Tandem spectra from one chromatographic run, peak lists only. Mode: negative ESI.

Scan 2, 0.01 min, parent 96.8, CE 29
large (over 33%): [96.6]
small (up to 8%): [52.7]

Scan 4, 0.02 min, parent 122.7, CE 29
large (over 33%): [122.9]
small (up to 8%): [58.9, 77.6, 94.0, 94.9, 102.1, 102.9, 103.8, 104.8]

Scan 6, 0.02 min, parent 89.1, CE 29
large (over 33%): [88.7]
small (up to 8%): [75.0]

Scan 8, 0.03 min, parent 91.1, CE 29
large (over 33%): [90.9]
small (up to 8%): [88.7]

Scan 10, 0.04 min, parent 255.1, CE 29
large (over 33%): [237.0, 255.1]
medium (8 to 33%): [211.0]
small (up to 8%): [192.6, 212.1, 215.9, 224.2, 228.0, 229.8, 233.0, 234.1, 235.2, 236.1, 238.2]

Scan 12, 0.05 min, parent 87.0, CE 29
large (over 33%): [86.6]

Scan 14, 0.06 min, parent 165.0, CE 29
large (over 33%): [101.8, 120.8, 136.9]
medium (8 to 33%): [73.8, 74.9, 102.8, 117.9, 121.9, 133.0, 133.9, 135.9, 146.9, 149.0, 164.9]

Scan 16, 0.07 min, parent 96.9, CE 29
large (over 33%): [96.6]
small (up to 8%): [52.7]

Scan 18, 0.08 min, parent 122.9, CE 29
large (over 33%): [122.8]
medium (8 to 33%): [104.8]
small (up to 8%): [59.9, 61.7, 76.9, 77.8, 91.1, 92.7, 93.9, 94.9, 103.7]

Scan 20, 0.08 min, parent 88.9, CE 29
large (over 33%): [88.7]
small (up to 8%): [87.7]

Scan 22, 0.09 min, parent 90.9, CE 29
large (over 33%): [90.8]
small (up to 8%): [60.9, 70.7, 88.8]

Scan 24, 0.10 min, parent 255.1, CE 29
large (over 33%): [237.0, 255.2]
medium (8 to 33%): [211.3]
small (up to 8%): [134.9, 148.8, 171.1, 195.3, 227.5, 229.2, 234.5, 236.0, 238.5, 242.2, 245.1]

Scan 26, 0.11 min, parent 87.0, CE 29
large (over 33%): [86.7]
small (up to 8%): [85.8]

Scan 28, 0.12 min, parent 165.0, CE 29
large (over 33%): [73.9, 101.9, 120.9, 136.9, 164.9]
medium (8 to 33%): [59.7, 74.8, 100.9, 102.7, 133.0, 134.0, 136.0, 147.0, 148.9]

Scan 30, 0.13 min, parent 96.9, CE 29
large (over 33%): [96.7]
small (up to 8%): [52.7]

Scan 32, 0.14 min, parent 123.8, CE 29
large (over 33%): [61.7, 79.6]
medium (8 to 33%): [123.8]
small (up to 8%): [59.7, 93.0, 103.8, 104.9, 105.7]

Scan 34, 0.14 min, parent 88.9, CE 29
large (over 33%): [88.8]
medium (8 to 33%): [88.0]

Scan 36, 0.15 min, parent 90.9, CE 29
large (over 33%): [90.8]
small (up to 8%): [70.9, 72.0, 89.0]

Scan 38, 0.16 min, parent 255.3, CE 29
large (over 33%): [237.0, 255.2]
medium (8 to 33%): [196.9, 225.1]
small (up to 8%): [129.0, 136.8, 154.9, 163.1, 182.5, 191.0, 191.8, 195.3, 232.0, 239.2]

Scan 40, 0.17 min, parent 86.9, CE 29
large (over 33%): [86.8]
medium (8 to 33%): [85.9]

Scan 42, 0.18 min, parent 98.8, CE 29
large (over 33%): [98.7]
small (up to 8%): [54.7]

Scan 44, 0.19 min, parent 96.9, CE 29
large (over 33%): [96.7]
small (up to 8%): [52.7, 63.9]

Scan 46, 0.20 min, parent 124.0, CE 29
large (over 33%): [61.6, 79.6]
medium (8 to 33%): [79.0, 123.9]
small (up to 8%): [59.0, 60.0, 91.7, 92.8, 103.8, 104.7, 105.7]

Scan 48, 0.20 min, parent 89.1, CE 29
large (over 33%): [88.7]
small (up to 8%): [87.8]

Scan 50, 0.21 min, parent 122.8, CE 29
large (over 33%): [122.9]
small (up to 8%): [59.0, 77.8, 93.8, 102.0, 103.8, 104.8]

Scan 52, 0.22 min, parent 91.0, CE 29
large (over 33%): [90.7]
small (up to 8%): [88.8]

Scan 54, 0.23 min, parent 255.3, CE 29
large (over 33%): [255.2]
medium (8 to 33%): [211.1, 227.2, 230.8, 237.2, 242.0]
small (up to 8%): [192.1, 193.1, 212.1, 212.9, 225.1, 226.3, 232.8, 238.1]

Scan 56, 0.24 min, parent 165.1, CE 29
large (over 33%): [101.9, 120.9, 136.9, 148.9, 165.0]
medium (8 to 33%): [73.8, 75.6, 100.9, 115.9, 117.9, 122.0, 131.7, 135.8, 147.0]

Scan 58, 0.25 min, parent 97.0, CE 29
large (over 33%): [96.7]
small (up to 8%): [52.7]

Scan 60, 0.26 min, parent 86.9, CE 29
large (over 33%): [86.7]
medium (8 to 33%): [85.8]

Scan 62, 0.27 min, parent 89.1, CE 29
large (over 33%): [88.9]
medium (8 to 33%): [88.3]

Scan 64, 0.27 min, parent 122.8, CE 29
large (over 33%): [122.9]
medium (8 to 33%): [77.7, 104.9]
small (up to 8%): [93.9, 103.8, 107.9]

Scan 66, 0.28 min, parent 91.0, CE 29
large (over 33%): [90.7]
small (up to 8%): [70.9, 89.0]

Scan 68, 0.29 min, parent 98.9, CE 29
large (over 33%): [98.8]
small (up to 8%): [54.8]

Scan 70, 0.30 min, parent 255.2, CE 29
large (over 33%): [255.2]
medium (8 to 33%): [193.4, 211.2, 228.0, 232.9, 237.1, 239.2]
small (up to 8%): [139.9, 192.2, 194.1, 198.1, 210.1, 228.7, 236.1]

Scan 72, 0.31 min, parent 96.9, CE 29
large (over 33%): [96.8]
small (up to 8%): [52.8]

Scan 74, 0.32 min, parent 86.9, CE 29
large (over 33%): [86.7]
medium (8 to 33%): [85.7]

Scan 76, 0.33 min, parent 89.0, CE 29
large (over 33%): [88.7]
small (up to 8%): [70.9]

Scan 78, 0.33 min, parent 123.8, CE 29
large (over 33%): [61.7, 79.5, 124.1]
medium (8 to 33%): [104.7]
small (up to 8%): [91.9, 92.7]

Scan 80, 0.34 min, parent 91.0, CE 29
large (over 33%): [90.7]
small (up to 8%): [58.8, 88.7]

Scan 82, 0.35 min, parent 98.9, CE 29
large (over 33%): [98.7]
small (up to 8%): [54.8]

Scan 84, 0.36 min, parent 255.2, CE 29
large (over 33%): [237.0, 255.4]
medium (8 to 33%): [238.1]
small (up to 8%): [123.9, 150.0, 165.2, 177.8, 193.4, 211.1, 225.7, 227.3, 229.0, 234.4, 241.8]

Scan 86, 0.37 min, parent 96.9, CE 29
large (over 33%): [96.7]
small (up to 8%): [52.7]

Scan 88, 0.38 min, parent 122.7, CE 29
large (over 33%): [122.9]
medium (8 to 33%): [77.9]
small (up to 8%): [58.7, 59.9, 104.8]

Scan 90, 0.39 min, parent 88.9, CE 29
large (over 33%): [88.7]
small (up to 8%): [70.9, 75.0]

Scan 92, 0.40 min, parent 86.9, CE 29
large (over 33%): [86.8]
medium (8 to 33%): [85.7]

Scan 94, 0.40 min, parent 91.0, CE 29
large (over 33%): [90.8]
small (up to 8%): [70.9]

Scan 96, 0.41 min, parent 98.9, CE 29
large (over 33%): [98.7]
small (up to 8%): [54.8]

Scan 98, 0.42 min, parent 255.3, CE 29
large (over 33%): [236.9, 255.3]
medium (8 to 33%): [193.0, 210.1, 211.1]
small (up to 8%): [171.0, 197.7, 198.9, 212.4, 227.3, 234.3, 237.8, 240.9, 242.9]

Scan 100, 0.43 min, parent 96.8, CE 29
large (over 33%): [96.6]
small (up to 8%): [52.6]

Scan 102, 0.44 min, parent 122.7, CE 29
large (over 33%): [122.9]
small (up to 8%): [59.9, 60.8, 62.0, 77.7, 93.0, 93.9, 103.0, 103.9, 104.9]

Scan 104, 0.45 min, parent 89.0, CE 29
large (over 33%): [88.8]
medium (8 to 33%): [88.0]

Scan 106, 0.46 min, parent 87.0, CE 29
large (over 33%): [86.7]
medium (8 to 33%): [85.9]

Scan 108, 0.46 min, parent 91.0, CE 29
large (over 33%): [90.8]
small (up to 8%): [59.9, 89.3]

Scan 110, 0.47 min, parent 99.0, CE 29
large (over 33%): [98.7]
small (up to 8%): [54.7]

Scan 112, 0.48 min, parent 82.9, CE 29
large (over 33%): [82.9]
medium (8 to 33%): [81.9]

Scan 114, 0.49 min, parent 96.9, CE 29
large (over 33%): [96.7]
small (up to 8%): [52.7]

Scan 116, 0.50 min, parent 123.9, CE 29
large (over 33%): [61.8, 79.6]
medium (8 to 33%): [123.8]
small (up to 8%): [59.8, 77.9, 92.9, 103.8, 104.8]

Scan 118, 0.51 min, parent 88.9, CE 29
large (over 33%): [88.7]
small (up to 8%): [58.9]

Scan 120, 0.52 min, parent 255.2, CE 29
large (over 33%): [237.1, 255.2]
medium (8 to 33%): [195.0, 211.0, 227.1, 234.2, 238.1, 240.9]
small (up to 8%): [109.0, 193.0, 214.9, 225.1, 241.8, 244.7]

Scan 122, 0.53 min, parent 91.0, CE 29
large (over 33%): [90.8]
small (up to 8%): [71.9, 89.0]

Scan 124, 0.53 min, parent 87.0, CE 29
large (over 33%): [86.7]
medium (8 to 33%): [85.8]

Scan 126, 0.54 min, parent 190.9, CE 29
large (over 33%): [110.8]
medium (8 to 33%): [172.9]
small (up to 8%): [128.8, 130.8]

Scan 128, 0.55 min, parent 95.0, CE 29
large (over 33%): [94.9]
small (up to 8%): [58.8, 63.8, 85.7]

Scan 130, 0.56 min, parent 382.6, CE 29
large (over 33%): [190.9]
small (up to 8%): [293.5, 295.0, 303.2, 320.5, 337.2, 338.0]

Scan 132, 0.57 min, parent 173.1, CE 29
large (over 33%): [110.9, 128.9]
small (up to 8%): [84.9]

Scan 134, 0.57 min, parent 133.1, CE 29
large (over 33%): [132.7]
medium (8 to 33%): [114.9]
small (up to 8%): [70.9, 87.0]

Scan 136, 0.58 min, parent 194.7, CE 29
large (over 33%): [96.7]
small (up to 8%): [132.9]

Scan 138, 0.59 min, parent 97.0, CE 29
large (over 33%): [96.7]
small (up to 8%): [79.0]

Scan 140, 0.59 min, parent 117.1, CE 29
large (over 33%): [117.0]
small (up to 8%): [72.8]

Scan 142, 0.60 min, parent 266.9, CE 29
large (over 33%): [132.9]

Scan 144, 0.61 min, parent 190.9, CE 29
large (over 33%): [110.8]
medium (8 to 33%): [172.8]
small (up to 8%): [128.9]

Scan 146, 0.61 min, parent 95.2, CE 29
large (over 33%): [94.8]
medium (8 to 33%): [85.8]
small (up to 8%): [58.8, 63.7, 86.8]

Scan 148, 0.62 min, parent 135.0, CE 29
large (over 33%): [135.0]
small (up to 8%): [74.8, 88.9, 90.9, 116.0, 116.9]

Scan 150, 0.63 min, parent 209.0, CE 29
large (over 33%): [134.8, 190.9]
small (up to 8%): [108.7, 131.8, 132.8, 145.9, 164.8, 173.0]

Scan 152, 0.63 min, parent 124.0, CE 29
large (over 33%): [61.7, 79.6, 123.6]
small (up to 8%): [78.0]

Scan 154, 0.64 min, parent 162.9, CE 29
large (over 33%): [61.7, 117.8, 162.8]
small (up to 8%): [118.8]

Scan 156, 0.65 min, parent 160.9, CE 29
large (over 33%): [116.7]
small (up to 8%): [117.8]

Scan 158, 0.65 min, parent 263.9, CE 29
large (over 33%): [162.8]
medium (8 to 33%): [218.7]
small (up to 8%): [217.8, 219.8, 244.8]

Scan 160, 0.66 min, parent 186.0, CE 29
large (over 33%): [123.9, 146.9, 147.9, 166.8, 167.9]
medium (8 to 33%): [90.9, 91.8, 92.9, 115.9, 117.0, 121.9, 122.9, 148.9, 165.7]

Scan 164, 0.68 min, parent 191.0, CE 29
large (over 33%): [128.7]
medium (8 to 33%): [146.9]
small (up to 8%): [84.8, 110.8, 127.0, 172.9, 191.0]

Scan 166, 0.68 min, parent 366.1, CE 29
large (over 33%): [179.0]
medium (8 to 33%): [185.1, 185.9, 275.9]
small (up to 8%): [112.9, 118.9, 130.9, 142.9, 161.0, 179.9, 184.0, 277.0, 306.0, 348.1]

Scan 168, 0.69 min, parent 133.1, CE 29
large (over 33%): [132.8]
medium (8 to 33%): [114.8]
small (up to 8%): [70.9, 87.9, 113.9]

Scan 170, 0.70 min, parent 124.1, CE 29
large (over 33%): [61.8, 79.8]
medium (8 to 33%): [79.1, 104.8, 123.9]
small (up to 8%): [60.8, 91.8, 92.8, 103.9, 105.9]

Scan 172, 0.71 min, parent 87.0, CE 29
large (over 33%): [86.7]

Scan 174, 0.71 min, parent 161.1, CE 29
large (over 33%): [116.9]
small (up to 8%): [112.9, 130.8, 160.9]

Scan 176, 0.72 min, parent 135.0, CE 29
large (over 33%): [134.8]
medium (8 to 33%): [90.7, 116.8]
small (up to 8%): [74.8, 88.8, 115.0, 115.9]

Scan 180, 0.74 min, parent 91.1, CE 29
large (over 33%): [90.7]
small (up to 8%): [61.0, 70.8, 72.0, 88.9]

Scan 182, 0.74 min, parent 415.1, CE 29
large (over 33%): [142.9, 178.8, 235.0, 253.1, 287.0, 305.0]
medium (8 to 33%): [124.9, 130.9, 160.7, 220.9, 262.9, 323.1, 397.1]
small (up to 8%): [184.9]

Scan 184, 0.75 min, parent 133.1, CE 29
large (over 33%): [132.7]
medium (8 to 33%): [114.8]
small (up to 8%): [87.8, 113.9]

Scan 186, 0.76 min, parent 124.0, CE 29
large (over 33%): [61.7, 79.6, 123.8]
small (up to 8%): [104.9]

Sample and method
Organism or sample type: Nicotiana tabacum
Preparation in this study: Lyophilized leaf (6 mg) extracted in methanol with recovery standards on a MicroLab STAR system; split for LC and GC. LC-MS on Thermo LTQ in positive and negative ion modes.
Method: LC-MS negative ion mode, Thermo LTQ
Material: leaf
Strain: White Burley
Data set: M-CMV infected Nicotiana tabacum
Repository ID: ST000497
